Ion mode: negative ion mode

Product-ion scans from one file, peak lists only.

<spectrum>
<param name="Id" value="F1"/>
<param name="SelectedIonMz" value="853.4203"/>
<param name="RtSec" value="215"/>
<mz>853.4203</mz>
<intensity>999</intensity>
</spectrum>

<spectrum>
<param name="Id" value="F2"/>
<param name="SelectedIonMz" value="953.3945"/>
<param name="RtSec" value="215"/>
<mz>869.4153 870.4185 871.4219 953.3945</mz>
<intensity>999 459 133 343</intensity>
</spectrum>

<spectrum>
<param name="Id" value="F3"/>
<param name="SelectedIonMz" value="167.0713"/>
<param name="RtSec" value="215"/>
<mz>123.0817 167.0714</mz>
<intensity>999 720</intensity>
</spectrum>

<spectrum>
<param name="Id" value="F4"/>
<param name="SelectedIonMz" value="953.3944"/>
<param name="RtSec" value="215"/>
<mz>111.0455 129.0671 171.0778 189.0882 202.0788 283.1298 301.1408 579.2255 609.2364 877.3790 907.3906</mz>
<intensity>368 806 285 252 270 773 533 301 999 593 651</intensity>
</spectrum>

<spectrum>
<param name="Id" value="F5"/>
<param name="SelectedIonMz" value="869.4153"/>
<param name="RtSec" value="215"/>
<mz>315.1561 869.4154</mz>
<intensity>41 999</intensity>
</spectrum>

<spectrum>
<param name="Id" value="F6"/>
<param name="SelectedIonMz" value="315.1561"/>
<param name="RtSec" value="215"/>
<mz>243.1715</mz>
<intensity>999</intensity>
</spectrum>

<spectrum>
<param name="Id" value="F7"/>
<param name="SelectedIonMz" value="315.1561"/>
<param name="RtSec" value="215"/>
<mz>243.1714</mz>
<intensity>999</intensity>
</spectrum>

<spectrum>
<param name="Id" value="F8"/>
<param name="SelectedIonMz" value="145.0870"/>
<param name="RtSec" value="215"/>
<mz>145.0870</mz>
<intensity>999</intensity>
</spectrum>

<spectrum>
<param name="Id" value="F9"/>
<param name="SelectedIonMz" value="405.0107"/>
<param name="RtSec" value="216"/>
<mz>202.0788 405.0112</mz>
<intensity>37 999</intensity>
</spectrum>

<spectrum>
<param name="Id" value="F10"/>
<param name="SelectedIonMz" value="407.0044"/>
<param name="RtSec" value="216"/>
<mz>405.0107 407.0044</mz>
<intensity>999 78</intensity>
</spectrum>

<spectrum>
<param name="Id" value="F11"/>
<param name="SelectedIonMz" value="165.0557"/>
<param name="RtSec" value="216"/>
<mz>163.0611 165.0557</mz>
<intensity>287 999</intensity>
</spectrum>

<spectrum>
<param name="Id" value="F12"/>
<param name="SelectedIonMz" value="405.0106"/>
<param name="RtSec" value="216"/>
<mz>202.0788 405.0109</mz>
<intensity>68 999</intensity>
</spectrum>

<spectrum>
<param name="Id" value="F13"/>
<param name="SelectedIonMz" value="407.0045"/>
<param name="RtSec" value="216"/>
<mz>202.0788 407.0092</mz>
<intensity>33 999</intensity>
</spectrum>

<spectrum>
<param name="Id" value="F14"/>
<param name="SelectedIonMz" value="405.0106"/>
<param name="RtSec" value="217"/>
<mz>202.0788 405.0108</mz>
<intensity>52 999</intensity>
</spectrum>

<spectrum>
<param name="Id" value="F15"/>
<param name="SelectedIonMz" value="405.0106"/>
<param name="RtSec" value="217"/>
<mz>341.0486 405.0114</mz>
<intensity>25 999</intensity>
</spectrum>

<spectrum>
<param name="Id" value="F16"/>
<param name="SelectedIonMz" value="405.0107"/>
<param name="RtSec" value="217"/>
<mz>202.0788 405.0109</mz>
<intensity>57 999</intensity>
</spectrum>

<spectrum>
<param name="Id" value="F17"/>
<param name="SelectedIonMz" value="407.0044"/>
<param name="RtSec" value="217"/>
<mz>202.0788 203.0825 407.0093</mz>
<intensity>58 9 999</intensity>
</spectrum>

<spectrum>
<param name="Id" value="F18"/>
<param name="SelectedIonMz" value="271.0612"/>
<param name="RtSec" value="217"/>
<mz>271.0612</mz>
<intensity>999</intensity>
</spectrum>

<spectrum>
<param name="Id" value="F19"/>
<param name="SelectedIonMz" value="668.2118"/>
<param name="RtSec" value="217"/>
<mz>668.2117</mz>
<intensity>999</intensity>
</spectrum>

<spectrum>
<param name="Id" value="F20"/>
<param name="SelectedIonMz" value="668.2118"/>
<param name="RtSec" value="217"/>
<mz>78.9591 171.0065 624.2206 650.2007 668.2097</mz>
<intensity>365 871 136 405 999</intensity>
</spectrum>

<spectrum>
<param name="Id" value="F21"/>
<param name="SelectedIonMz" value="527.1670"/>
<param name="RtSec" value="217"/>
<mz>300.0753 512.1434 527.1664</mz>
<intensity>189 423 999</intensity>
</spectrum>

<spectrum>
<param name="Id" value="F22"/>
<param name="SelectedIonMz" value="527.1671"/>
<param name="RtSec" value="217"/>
<mz>527.1674</mz>
<intensity>999</intensity>
</spectrum>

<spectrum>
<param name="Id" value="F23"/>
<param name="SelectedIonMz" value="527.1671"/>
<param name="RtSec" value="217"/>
<mz>300.0755 512.1439 527.1672</mz>
<intensity>188 433 999</intensity>
</spectrum>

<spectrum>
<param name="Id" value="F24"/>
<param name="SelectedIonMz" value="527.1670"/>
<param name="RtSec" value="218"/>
<mz>300.0753 512.1435 527.1663</mz>
<intensity>160 398 999</intensity>
</spectrum>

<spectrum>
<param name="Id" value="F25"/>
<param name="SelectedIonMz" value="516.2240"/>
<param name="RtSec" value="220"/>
<mz>123.0089 430.1509 516.2263</mz>
<intensity>232 302 999</intensity>
</spectrum>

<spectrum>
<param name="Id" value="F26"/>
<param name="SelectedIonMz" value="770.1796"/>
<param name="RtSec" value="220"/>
<mz>158.8930 159.8938 160.8925 172.9086 173.9094 174.9082 202.0788 312.9670 313.9680 314.9669 426.0204 458.0467 459.0461 468.0418 612.1212 724.1740</mz>
<intensity>195 999 219 140 688 163 106 124 903 213 144 518 118 279 234 280</intensity>
</spectrum>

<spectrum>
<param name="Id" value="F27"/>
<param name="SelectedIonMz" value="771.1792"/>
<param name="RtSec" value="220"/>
<mz>159.8940 160.8928 161.8941 173.9096 174.9084 175.9097 202.0788 313.9685 314.9674 315.9686 427.0198 458.0473 459.0462 460.0487 469.0418 613.1212 695.1636 725.1741</mz>
<intensity>288 999 116 228 734 83 119 232 919 119 164 90 611 78 339 344 75 401</intensity>
</spectrum>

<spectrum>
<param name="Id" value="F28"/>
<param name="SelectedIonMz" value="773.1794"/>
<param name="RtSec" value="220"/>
<mz>767.1802 768.1835 769.1791 770.1797 771.1791 773.1794</mz>
<intensity>505 199 347 655 781 999</intensity>
</spectrum>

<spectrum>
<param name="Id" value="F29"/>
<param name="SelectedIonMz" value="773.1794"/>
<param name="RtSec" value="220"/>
<mz>160.8929 161.8943 162.8935 175.9098 176.9091 202.0788 315.9685 316.9679 330.9833 429.0201 443.0365 461.0464 471.0421 503.0684 615.1215 697.1617 727.1739</mz>
<intensity>54 124 999 86 705 69 96 891 70 170 64 575 340 58 327 75 384</intensity>
</spectrum>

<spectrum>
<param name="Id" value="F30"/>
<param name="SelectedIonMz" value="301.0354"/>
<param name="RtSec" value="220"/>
<mz>202.0788 301.0355</mz>
<intensity>36 999</intensity>
</spectrum>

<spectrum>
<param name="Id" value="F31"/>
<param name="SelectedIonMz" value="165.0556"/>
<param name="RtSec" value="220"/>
<mz>165.0558</mz>
<intensity>999</intensity>
</spectrum>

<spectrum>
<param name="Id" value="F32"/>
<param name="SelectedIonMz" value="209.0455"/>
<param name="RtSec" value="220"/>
<mz>207.0510 209.0455</mz>
<intensity>86 999</intensity>
</spectrum>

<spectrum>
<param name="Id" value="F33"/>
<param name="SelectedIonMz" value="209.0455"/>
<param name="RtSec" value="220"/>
<mz>165.0557 209.0455</mz>
<intensity>999 377</intensity>
</spectrum>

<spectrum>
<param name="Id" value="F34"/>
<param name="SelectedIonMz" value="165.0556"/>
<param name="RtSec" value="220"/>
<mz>164.4877 164.9849 165.0558</mz>
<intensity>236 202 999</intensity>
</spectrum>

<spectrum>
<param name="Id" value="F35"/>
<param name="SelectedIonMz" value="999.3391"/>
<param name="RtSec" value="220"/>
<mz>202.0788 999.3283</mz>
<intensity>397 999</intensity>
</spectrum>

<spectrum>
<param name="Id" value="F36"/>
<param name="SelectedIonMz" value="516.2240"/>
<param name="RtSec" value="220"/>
<mz>516.2240</mz>
<intensity>999</intensity>
</spectrum>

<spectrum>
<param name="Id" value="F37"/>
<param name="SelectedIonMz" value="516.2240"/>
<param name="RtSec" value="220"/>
<mz>123.0089 430.1507 516.2257</mz>
<intensity>251 343 999</intensity>
</spectrum>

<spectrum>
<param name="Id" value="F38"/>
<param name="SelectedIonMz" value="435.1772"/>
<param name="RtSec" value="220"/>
<mz>435.1772</mz>
<intensity>999</intensity>
</spectrum>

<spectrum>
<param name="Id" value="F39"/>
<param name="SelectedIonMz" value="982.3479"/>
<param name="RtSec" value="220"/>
<mz>103.9203 171.0777 202.0788 263.0487 265.0645 283.1300 293.0590 321.0544 337.0489 339.0645 353.0856 354.0520 355.0600 497.1342 540.1528 622.1935 638.1898 652.2040</mz>
<intensity>882 535 999 962 926 424 854 642 437 841 415 719 445 614 589 431 588 390</intensity>
</spectrum>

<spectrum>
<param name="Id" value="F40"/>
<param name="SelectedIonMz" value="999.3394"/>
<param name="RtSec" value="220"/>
<mz>164.8954 202.0788</mz>
<intensity>779 999</intensity>
</spectrum>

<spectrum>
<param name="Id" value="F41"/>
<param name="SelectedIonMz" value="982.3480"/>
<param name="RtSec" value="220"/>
<mz>144.0455 145.0487 980.3530 982.3480</mz>
<intensity>600 50 60 999</intensity>
</spectrum>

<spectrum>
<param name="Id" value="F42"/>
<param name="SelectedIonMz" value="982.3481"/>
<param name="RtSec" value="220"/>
<mz>104.0395 293.0593 321.0546 339.0646 354.0517 540.1523 638.1885 794.2798 824.2896 906.3311 936.3421 937.3444</mz>
<intensity>51 61 59 59 47 46 69 78 112 114 999 106</intensity>
</spectrum>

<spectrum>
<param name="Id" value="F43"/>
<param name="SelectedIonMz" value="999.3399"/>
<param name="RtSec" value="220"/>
<mz>999.3245</mz>
<intensity>999</intensity>
</spectrum>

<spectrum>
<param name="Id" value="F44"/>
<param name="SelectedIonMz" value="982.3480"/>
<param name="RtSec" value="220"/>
<mz>104.0394 293.0594 321.0543 339.0645 354.0516 540.1524 638.1892 794.2794 824.2899 906.3312 936.3425 937.3451</mz>
<intensity>52 64 55 52 41 42 61 78 112 108 999 109</intensity>
</spectrum>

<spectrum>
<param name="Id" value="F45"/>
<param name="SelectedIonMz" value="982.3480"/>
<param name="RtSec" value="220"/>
<mz>936.3419</mz>
<intensity>999</intensity>
</spectrum>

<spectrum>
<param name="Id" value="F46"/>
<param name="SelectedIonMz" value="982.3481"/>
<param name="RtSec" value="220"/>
<mz>104.0397 202.0788 293.0597 321.0547 339.0646 540.1542 638.1899 794.2802 824.2909 906.3334 936.3436 937.3459</mz>
<intensity>50 49 62 57 53 45 64 74 110 112 999 109</intensity>
</spectrum>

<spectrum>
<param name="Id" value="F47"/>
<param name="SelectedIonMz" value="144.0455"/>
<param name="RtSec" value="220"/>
<mz>93.0346 144.0458</mz>
<intensity>9 999</intensity>
</spectrum>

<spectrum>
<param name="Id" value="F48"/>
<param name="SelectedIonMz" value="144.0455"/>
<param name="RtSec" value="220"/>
<mz>102.0560 144.0456</mz>
<intensity>9 999</intensity>
</spectrum>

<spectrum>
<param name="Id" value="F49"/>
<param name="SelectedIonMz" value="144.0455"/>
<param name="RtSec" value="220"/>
<mz>144.0455</mz>
<intensity>999</intensity>
</spectrum>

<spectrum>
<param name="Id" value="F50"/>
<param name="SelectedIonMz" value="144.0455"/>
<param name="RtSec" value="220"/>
<mz>93.0346 144.0456</mz>
<intensity>79 999</intensity>
</spectrum>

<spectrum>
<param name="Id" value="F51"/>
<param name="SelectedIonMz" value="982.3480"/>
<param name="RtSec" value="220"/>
<mz>104.0395 293.0592 321.0544 339.0645 354.0521 540.1525 638.1901 794.2789 824.2894 906.3316 936.3420 937.3441</mz>
<intensity>52 66 58 59 42 45 61 84 119 113 999 102</intensity>
</spectrum>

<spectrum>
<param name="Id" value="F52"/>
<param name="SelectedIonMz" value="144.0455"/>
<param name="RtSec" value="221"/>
<mz>144.0455 144.0659</mz>
<intensity>999 70</intensity>
</spectrum>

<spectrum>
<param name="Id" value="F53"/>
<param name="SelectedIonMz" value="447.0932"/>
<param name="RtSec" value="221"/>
<mz>447.0933</mz>
<intensity>999</intensity>
</spectrum>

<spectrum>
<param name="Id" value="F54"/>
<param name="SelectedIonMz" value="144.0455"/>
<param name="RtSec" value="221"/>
<mz>102.0560 144.0455</mz>
<intensity>57 999</intensity>
</spectrum>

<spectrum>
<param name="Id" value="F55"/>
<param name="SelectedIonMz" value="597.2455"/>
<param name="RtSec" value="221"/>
<mz>223.0615 528.1733 597.2435</mz>
<intensity>777 119 999</intensity>
</spectrum>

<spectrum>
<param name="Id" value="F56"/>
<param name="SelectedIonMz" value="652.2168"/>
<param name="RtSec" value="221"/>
<mz>78.9592 96.9697 171.0067 652.2168</mz>
<intensity>999 73 589 198</intensity>
</spectrum>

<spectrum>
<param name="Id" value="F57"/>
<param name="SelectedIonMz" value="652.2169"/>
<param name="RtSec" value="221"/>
<mz>78.9592 171.0066 202.0788 411.1320 565.1350 566.1445 583.1469 652.2175</mz>
<intensity>137 327 21 16 18 19 39 999</intensity>
</spectrum>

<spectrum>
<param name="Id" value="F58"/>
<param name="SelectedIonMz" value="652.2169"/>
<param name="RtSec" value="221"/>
<mz>78.9592 171.0067 652.2172</mz>
<intensity>284 714 999</intensity>
</spectrum>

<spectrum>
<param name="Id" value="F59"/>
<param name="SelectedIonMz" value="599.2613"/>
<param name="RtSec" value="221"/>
<mz>207.0663 225.0770 301.1407 530.1899 581.2502 599.2603</mz>
<intensity>92 225 184 133 130 999</intensity>
</spectrum>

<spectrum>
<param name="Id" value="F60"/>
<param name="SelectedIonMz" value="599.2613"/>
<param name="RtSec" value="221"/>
<mz>225.0772 301.1407 530.1913 599.2609</mz>
<intensity>173 187 137 999</intensity>
</spectrum>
